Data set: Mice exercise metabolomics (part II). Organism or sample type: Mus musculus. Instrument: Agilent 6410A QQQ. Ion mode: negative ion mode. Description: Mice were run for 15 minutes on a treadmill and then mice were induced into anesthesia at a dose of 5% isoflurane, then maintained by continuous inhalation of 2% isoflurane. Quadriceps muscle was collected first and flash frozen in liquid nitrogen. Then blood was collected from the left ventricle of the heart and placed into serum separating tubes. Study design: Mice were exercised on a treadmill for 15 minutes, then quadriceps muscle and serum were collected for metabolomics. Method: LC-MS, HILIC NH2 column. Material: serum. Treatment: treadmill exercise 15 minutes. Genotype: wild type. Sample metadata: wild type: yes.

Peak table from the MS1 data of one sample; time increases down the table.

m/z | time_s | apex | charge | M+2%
274.061 | 310 | 1.3e3 | - | -
284.124 | 310 | 1.1e3 | - | -
119.031 | 311 | 1.3e3 | - | -
488.256 | 311 | 1.2e3 | - | -
112.053 | 314 | 2.6e3 | - | -
1040.039 | 314 | 2.3e3 | - | -
221.153 | 314 | 1.7e3 | - | -
367.104 | 314 | 1.1e3 | - | -
284.116 | 314 | 8.5e2 | - | -
204.086 | 315 | 2.0e3 | - | -
198.072 | 315 | 1.9e3 | - | -
153.022 | 315 | 1.1e3 | - | -
136.892 | 315 | 8.3e2 | - | -
239.078 | 316 | 3.9e3 | 1 | -
168.034 | 316 | 1.3e3 | - | -
399.115 | 316 | 1.1e3 | - | -
334.150 | 316 | 9.7e2 | - | -
147.046 | 317 | 2.7e3 | - | -
417.072 | 317 | 1.1e3 | - | -
134.896 | 318 | 2.4e3 | - | -
256.235 | 318 | 1.7e3 | - | -
130.994 | 318 | 1.6e3 | - | -
488.250 | 318 | 1.1e3 | - | -
554.213 | 319 | 1.3e3 | - | -
221.068 | 319 | 8.6e2 | - | -
152.045 | 320 | 2.1e3 | - | -
138.021 | 320 | 1.1e3 | - | -
538.191 | 320 | 1.0e3 | - | -
220.120 | 321 | 2.5e3 | - | -
190.019 | 321 | 2.3e3 | - | -
94.926 | 321 | 1.5e3 | - | -
203.997 | 321 | 1.0e3 | - | -
271.089 | 321 | 9.5e2 | - | -
325.018 | 321 | 8.9e2 | - | -
161.046 | 322 | 1.5e3 | - | -
230.987 | 322 | 1.4e3 | - | -
217.034 | 323 | 3.5e3 | - | -
220.124 | 323 | 2.8e3 | - | -
225.082 | 323 | 8.8e2 | - | -
283.265 | 324 | 3.9e3 | - | -
316.117 | 324 | 3.0e3 | - | -
59.015 | 324 | 2.2e3 | - | -
263.055 | 324 | 1.3e3 | - | -
241.216 | 324 | 1.1e3 | - | -
280.989 | 324 | 8.9e2 | - | -
343.130 | 325 | 9.3e2 | - | -
199.171 | 326 | 1.2e3 | - | -
177.043 | 326 | 1.0e3 | - | -
208.074 | 327 | 1.8e3 | - | -
345.092 | 327 | 1.5e3 | - | -
162.840 | 327 | 8.7e2 | - | -
141.017 | 328 | 1.8e3 | - | -
417.073 | 329 | 1.4e3 | - | -
217.119 | 329 | 1.1e3 | - | -
271.087 | 329 | 1.0e3 | - | -
129.092 | 330 | 8.7e2 | - | -
274.056 | 331 | 1.9e3 | - | -
330.979 | 331 | 8.7e2 | - | -
235.183 | 331 | 8.6e2 | - | -
149.047 | 332 | 1.1e3 | - | -
404.108 | 332 | 9.8e2 | - | -
92.930 | 333 | 2.0e3 | - | -
329.093 | 333 | 9.3e2 | - | -
199.806 | 333 | 8.9e2 | - | -
331.101 | 333 | 8.8e2 | - | -
315.255 | 334 | 3.1e3 | - | -
329.098 | 334 | 1.1e3 | - | -
221.073 | 334 | 1.1e3 | - | -
294.074 | 335 | 1.9e3 | - | -
380.089 | 335 | 1.8e3 | - | -
274.053 | 335 | 1.8e3 | - | -
248.045 | 335 | 1.7e3 | - | -
339.035 | 336 | 1.5e3 | - | -
136.895 | 336 | 1.2e3 | - | -
204.088 | 336 | 8.5e2 | - | -
908.540 | 337 | 2.8e3 | - | -
906.528 | 337 | 2.2e3 | 1 | -
351.231 | 337 | 1.6e3 | - | -
195.813 | 337 | 1.5e3 | - | -
682.246 | 337 | 9.8e2 | 1 | -
225.083 | 337 | 8.5e2 | - | -
888.575 | 338 | 2.3e3 | - | -
910.556 | 338 | 2.0e3 | 1 | -
341.110 | 338 | 1.2e3 | - | -
171.008 | 338 | 1.1e3 | - | -
872.638 | 339 | 3.2e3 | 1 | -
211.067 | 339 | 1.0e3 | - | -
987.581 | 340 | 2.6e3 | - | -
141.019 | 340 | 1.8e3 | - | -
209.069 | 340 | 9.2e2 | - | -
180.992 | 341 | 1.3e3 | - | -
435.048 | 341 | 8.6e2 | - | -
889.579 | 342 | 1.5e3 | 1 | -
305.067 | 342 | 8.4e2 | - | -
1179.737 | 343 | 3.0e3 | 1 | 31
197.810 | 343 | 1.8e3 | - | -
263.058 | 343 | 1.8e3 | - | -
863.564 | 343 | 1.8e3 | - | -
280.985 | 343 | 1.1e3 | - | -
911.556 | 344 | 8.4e2 | - | -
866.588 | 345 | 1.0e3 | - | -
173.115 | 345 | 9.6e2 | - | -
385.222 | 345 | 8.8e2 | - | -
862.560 | 346 | 3.1e3 | - | -
172.960 | 346 | 2.5e3 | - | -
870.622 | 346 | 1.4e3 | - | -
208.936 | 346 | 1.4e3 | - | -
171.010 | 346 | 1.1e3 | - | -
325.024 | 346 | 1.1e3 | - | -
199.010 | 346 | 1.1e3 | - | -
235.183 | 346 | 9.6e2 | - | -
341.109 | 346 | 9.4e2 | - | -
288.071 | 346 | 8.7e2 | - | -
217.029 | 347 | 1.1e3 | - | -
171.143 | 348 | 2.0e3 | - | -
988.584 | 348 | 1.6e3 | 1 | -
864.574 | 349 | 1.7e3 | - | -
871.624 | 349 | 9.0e2 | - | -
878.498 | 350 | 3.2e3 | 1 | -
124.993 | 350 | 1.8e3 | - | -
173.112 | 350 | 1.4e3 | - | -
844.607 | 351 | 2.2e3 | 1 | -
860.545 | 352 | 2.7e3 | 1 | -
180.036 | 353 | 2.2e3 | - | -
136.035 | 353 | 1.1e3 | - | -
594.962 | 353 | 9.0e2 | - | -
394.978 | 353 | 8.6e2 | - | -
345.098 | 353 | 8.5e2 | - | -
188.023 | 355 | 1.6e3 | - | -
821.535 | 355 | 9.3e2 | 1 | 35
131.061 | 356 | 1.9e3 | - | -
170.046 | 356 | 9.7e2 | - | -
818.537 | 357 | 3.9e3 | 1 | -
840.567 | 358 | 2.8e3 | 1 | -
154.949 | 358 | 1.3e3 | - | -
129.095 | 358 | 1.0e3 | - | -
858.527 | 359 | 2.6e3 | - | -
256.237 | 359 | 1.6e3 | - | -
209.069 | 359 | 9.8e2 | - | -
146.083 | 360 | 1.4e3 | - | -
241.218 | 360 | 1.2e3 | - | -
221.078 | 360 | 9.8e2 | - | -
854.499 | 361 | 2.7e3 | 1 | -
227.204 | 362 | 1.5e3 | - | -
872.485 | 362 | 1.4e3 | - | -
144.067 | 362 | 8.4e2 | - | -
747.498 | 363 | 2.5e3 | 1 | -
895.495 | 363 | 1.7e3 | - | -
997.014 | 363 | 1.7e3 | - | -
121.031 | 363 | 1.2e3 | - | -
859.533 | 363 | 1.2e3 | - | -
842.590 | 364 | 1.5e3 | 1 | -
227.200 | 364 | 1.1e3 | - | -
158.126 | 364 | 9.8e2 | - | -
284.269 | 364 | 9.1e2 | - | -
908.464 | 365 | 1.7e3 | 1 | 65
235.182 | 365 | 1.4e3 | - | -
896.503 | 366 | 9.9e2 | - | -
857.515 | 367 | 2.7e3 | - | -
171.013 | 368 | 1.3e3 | - | -
852.485 | 369 | 1.3e3 | 1 | -
914.471 | 369 | 1.1e3 | - | -
271.089 | 369 | 1.1e3 | - | -
196.079 | 369 | 9.6e2 | - | -
823.530 | 371 | 1.2e3 | - | -
188.018 | 372 | 1.4e3 | - | -
816.571 | 374 | 2.5e3 | 1 | -
645.305 | 374 | 1.7e3 | 1 | -
868.482 | 374 | 1.1e3 | 1 | -
870.496 | 374 | 9.2e2 | - | -
148.044 | 375 | 8.5e2 | - | -
280.983 | 376 | 1.4e3 | - | -
643.290 | 377 | 2.4e3 | - | -
136.894 | 377 | 9.7e2 | - | -
828.482 | 378 | 2.5e3 | 1 | -
864.460 | 378 | 2.4e3 | 1 | -
128.037 | 378 | 1.7e3 | - | -
280.987 | 378 | 1.0e3 | - | -
82.956 | 378 | 9.1e2 | - | -
694.956 | 379 | 9.3e2 | - | -
802.560 | 379 | 9.1e2 | - | -
227.205 | 379 | 8.9e2 | - | -
126.906 | 380 | 1.7e3 | - | -
772.549 | 380 | 1.6e3 | - | -
644.294 | 380 | 9.8e2 | - | -
744.954 | 380 | 9.6e2 | - | -
159.104 | 380 | 8.8e2 | - | -
126.907 | 381 | 2.1e3 | - | -
866.465 | 381 | 1.6e3 | 1 | -
791.542 | 382 | 4.1e3 | - | -
180.992 | 382 | 1.1e3 | - | -
621.303 | 383 | 2.0e3 | 1 | -
130.993 | 383 | 1.1e3 | - | -
287.226 | 383 | 8.7e2 | - | -
177.046 | 384 | 1.1e3 | - | -
868.497 | 384 | 1.0e3 | 1 | -
330.980 | 384 | 8.9e2 | - | -
211.066 | 384 | 8.3e2 | - | -
967.000 | 385 | 2.5e3 | - | -
804.485 | 385 | 1.3e3 | 1 | -
847.509 | 385 | 1.2e3 | - | -
347.095 | 385 | 8.6e2 | - | -
339.035 | 386 | 2.3e3 | - | -
325.020 | 386 | 1.5e3 | - | -
844.489 | 386 | 1.4e3 | 1 | -
271.088 | 386 | 1.0e3 | - | -
544.966 | 386 | 9.4e2 | - | -
287.222 | 386 | 9.2e2 | - | -
794.952 | 387 | 1.1e3 | - | -
199.807 | 387 | 1.0e3 | - | -
894.504 | 388 | 1.3e3 | 1 | -
772.533 | 388 | 9.8e2 | - | -
784.513 | 389 | 3.9e3 | 1 | -
774.531 | 389 | 2.5e3 | 1 | -
870.522 | 389 | 9.9e2 | 1 | -
129.058 | 390 | 3.8e3 | - | -
597.306 | 390 | 3.2e3 | 1 | -
277.053 | 390 | 9.1e2 | - | -
283.264 | 391 | 3.5e3 | - | -
134.896 | 391 | 2.8e3 | - | -
325.024 | 391 | 1.9e3 | - | -
744.517 | 391 | 1.1e3 | - | -
250.042 | 391 | 1.1e3 | - | -
171.105 | 392 | 4.2e3 | - | -
110.978 | 392 | 1.5e3 | - | -
133.993 | 392 | 1.3e3 | - | -
215.036 | 392 | 1.3e3 | - | -
329.093 | 392 | 1.0e3 | - | -
403.230 | 392 | 1.0e3 | - | -
367.222 | 392 | 9.1e2 | - | -
791.531 | 393 | 1.5e3 | - | -
327.022 | 393 | 8.9e2 | - | -
171.139 | 394 | 2.3e3 | - | -
345.092 | 394 | 1.7e3 | - | -
331.248 | 394 | 1.2e3 | - | -
265.150 | 394 | 1.1e3 | - | -
380.977 | 394 | 9.0e2 | - | -
824.542 | 395 | 3.9e3 | 1 | 21
488.113 | 395 | 3.9e3 | 1 | 48
846.512 | 395 | 2.8e3 | - | -
129.089 | 395 | 1.3e3 | - | -
847.530 | 396 | 1.3e3 | - | -
844.506 | 396 | 1.2e3 | 1 | -
600.326 | 396 | 9.6e2 | 1 | -
377.084 | 397 | 1.8e3 | 1 | -
227.204 | 397 | 1.3e3 | - | -
209.069 | 397 | 1.1e3 | - | -
285.102 | 398 | 3.7e3 | - | -
1195.731 | 398 | 1.7e3 | 1 | -
327.024 | 398 | 1.0e3 | - | -
258.925 | 398 | 8.8e2 | - | -
253.023 | 398 | 8.3e2 | - | -
230.988 | 399 | 1.5e3 | - | -
316.066 | 399 | 1.1e3 | - | -
326.031 | 399 | 9.2e2 | - | -
347.087 | 399 | 8.6e2 | - | -
571.288 | 400 | 2.5e3 | 1 | -
663.319 | 400 | 1.9e3 | 1 | -
280.983 | 400 | 1.2e3 | - | -
262.063 | 400 | 9.1e2 | - | -
274.053 | 401 | 2.4e3 | - | -
572.291 | 401 | 8.9e2 | - | -
137.027 | 402 | 1.4e3 | - | -
232.926 | 402 | 1.1e3 | - | -
274.178 | 402 | 9.8e2 | - | -
268.080 | 403 | 2.6e3 | 1 | -
263.056 | 403 | 2.4e3 | - | -
802.560 | 403 | 1.2e3 | 1 | -
268.078 | 404 | 2.9e3 | 1 | -
734.498 | 404 | 1.9e3 | 1 | -
337.124 | 404 | 1.2e3 | - | -
146.088 | 404 | 1.1e3 | - | -
327.027 | 404 | 9.2e2 | - | -
190.017 | 404 | 8.6e2 | - | -
225.087 | 404 | 8.5e2 | - | -
208.936 | 405 | 3.1e3 | - | -
154.948 | 405 | 2.0e3 | - | -
270.210 | 405 | 1.6e3 | 1 | -
210.934 | 405 | 1.5e3 | - | -
177.043 | 405 | 1.1e3 | - | -
271.087 | 405 | 1.0e3 | - | -
276.055 | 405 | 8.6e2 | - | -
261.134 | 405 | 8.5e2 | - | -
194.908 | 406 | 1.3e3 | - | -
377.089 | 406 | 1.3e3 | - | -
791.541 | 406 | 1.0e3 | - | -
331.101 | 406 | 8.9e2 | - | -
130.994 | 407 | 1.6e3 | - | -
263.058 | 407 | 1.5e3 | - | -
162.840 | 407 | 8.5e2 | - | -
503.256 | 407 | 8.5e2 | - | -
283.265 | 408 | 3.5e3 | - | -
303.138 | 409 | 1.1e3 | - | -
208.028 | 409 | 1.0e3 | - | -
1167.695 | 410 | 1.0e3 | 1 | 32
159.104 | 413 | 1.9e3 | - | -
330.074 | 413 | 1.5e3 | - | -
119.949 | 413 | 8.5e2 | - | -
193.055 | 414 | 2.7e3 | - | -
187.099 | 414 | 1.4e3 | - | -
146.968 | 414 | 9.5e2 | - | -
208.072 | 415 | 2.3e3 | - | -
566.159 | 415 | 1.2e3 | - | -
209.073 | 415 | 9.7e2 | - | -
982.996 | 416 | 2.8e3 | - | -
177.041 | 416 | 1.1e3 | - | -
241.220 | 417 | 1.0e3 | - | -
280.988 | 417 | 9.0e2 | - | -
115.041 | 418 | 1.8e3 | - | -
330.071 | 418 | 1.4e3 | - | -
230.986 | 418 | 1.3e3 | - | -
315.172 | 418 | 1.1e3 | - | -
157.087 | 419 | 1.1e3 | - | -
138.023 | 419 | 9.1e2 | - | -
197.809 | 420 | 1.9e3 | - | -
170.083 | 420 | 9.6e2 | - | -
1166.643 | 420 | 9.4e2 | - | -
340.224 | 420 | 8.8e2 | - | -
229.155 | 421 | 1.1e3 | - | -
330.978 | 421 | 1.0e3 | - | -
155.001 | 421 | 9.9e2 | - | -
225.109 | 422 | 2.3e3 | - | -
284.266 | 422 | 9.3e2 | - | -
199.981 | 423 | 1.6e3 | - | -
199.979 | 424 | 1.7e3 | - | -
195.812 | 424 | 1.7e3 | - | -
357.073 | 425 | 3.3e3 | 1 | 43
504.116 | 425 | 2.1e3 | 1 | -
322.097 | 425 | 1.9e3 | - | -
271.085 | 425 | 1.6e3 | - | -
280.984 | 425 | 1.1e3 | - | -
177.043 | 426 | 1.2e3 | - | -
239.972 | 426 | 1.1e3 | - | -
410.155 | 427 | 1.2e3 | - | -
492.130 | 427 | 9.5e2 | - | -
286.106 | 428 | 8.4e2 | - | -
284.270 | 428 | 8.3e2 | - | -
230.987 | 429 | 1.5e3 | - | -
227.201 | 430 | 1.1e3 | - | -
325.028 | 431 | 1.9e3 | - | -
237.093 | 432 | 1.1e3 | - | -
168.079 | 432 | 8.8e2 | - | -
172.099 | 433 | 3.5e3 | - | -
209.069 | 433 | 1.1e3 | - | -
112.052 | 433 | 9.4e2 | - | -
138.023 | 433 | 8.6e2 | - | -
149.060 | 434 | 8.5e2 | - | -
268.077 | 435 | 3.6e3 | 1 | -
199.805 | 435 | 9.5e2 | - | -
271.088 | 436 | 1.2e3 | - | -
331.098 | 437 | 8.3e2 | - | -
176.046 | 438 | 2.5e3 | - | -
305.050 | 438 | 2.2e3 | - | -
417.074 | 438 | 1.5e3 | - | -
211.065 | 438 | 9.2e2 | - | -
171.138 | 439 | 2.3e3 | - | -
304.057 | 439 | 1.3e3 | - | -
131.073 | 440 | 2.1e3 | - | -
188.105 | 440 | 1.4e3 | - | -
274.054 | 441 | 2.4e3 | - | -
339.036 | 441 | 1.3e3 | - | -
806.989 | 443 | 1.0e3 | - | -
145.093 | 444 | 9.2e2 | - | -
225.071 | 445 | 1.3e3 | - | -
172.959 | 446 | 3.8e3 | - | -
208.932 | 446 | 3.1e3 | - | -
171.103 | 446 | 2.8e3 | - | -
227.139 | 446 | 1.0e3 | - | -
326.026 | 446 | 9.2e2 | - | -
121.031 | 446 | 8.9e2 | - | -
210.933 | 447 | 1.7e3 | - | -
232.925 | 447 | 1.6e3 | - | -
160.842 | 447 | 9.9e2 | - | -
278.152 | 448 | 2.6e3 | - | -
180.991 | 448 | 1.2e3 | - | -
199.170 | 448 | 1.1e3 | - | -
227.202 | 450 | 1.3e3 | - | -
280.152 | 450 | 1.0e3 | - | -
196.027 | 451 | 8.4e2 | - | -
277.054 | 451 | 8.3e2 | - | -
483.117 | 452 | 3.0e3 | 1 | -
271.085 | 452 | 1.1e3 | - | -
188.103 | 453 | 2.2e3 | - | -
238.027 | 453 | 2.0e3 | - | -
194.050 | 453 | 2.0e3 | - | -
194.907 | 453 | 1.4e3 | - | -
225.063 | 453 | 1.2e3 | - | -
377.082 | 453 | 8.5e2 | - | -
248.043 | 454 | 3.2e3 | - | -
274.176 | 454 | 1.7e3 | - | -
202.048 | 454 | 1.1e3 | - | -
599.095 | 454 | 9.1e2 | - | -
541.137 | 455 | 3.8e3 | - | -
540.142 | 455 | 2.3e3 | - | -
345.089 | 455 | 2.2e3 | - | -
262.067 | 455 | 9.6e2 | - | -
263.054 | 456 | 2.2e3 | - | -
163.040 | 456 | 1.6e3 | - | -
329.094 | 456 | 1.2e3 | - | -
235.180 | 456 | 1.0e3 | - | -
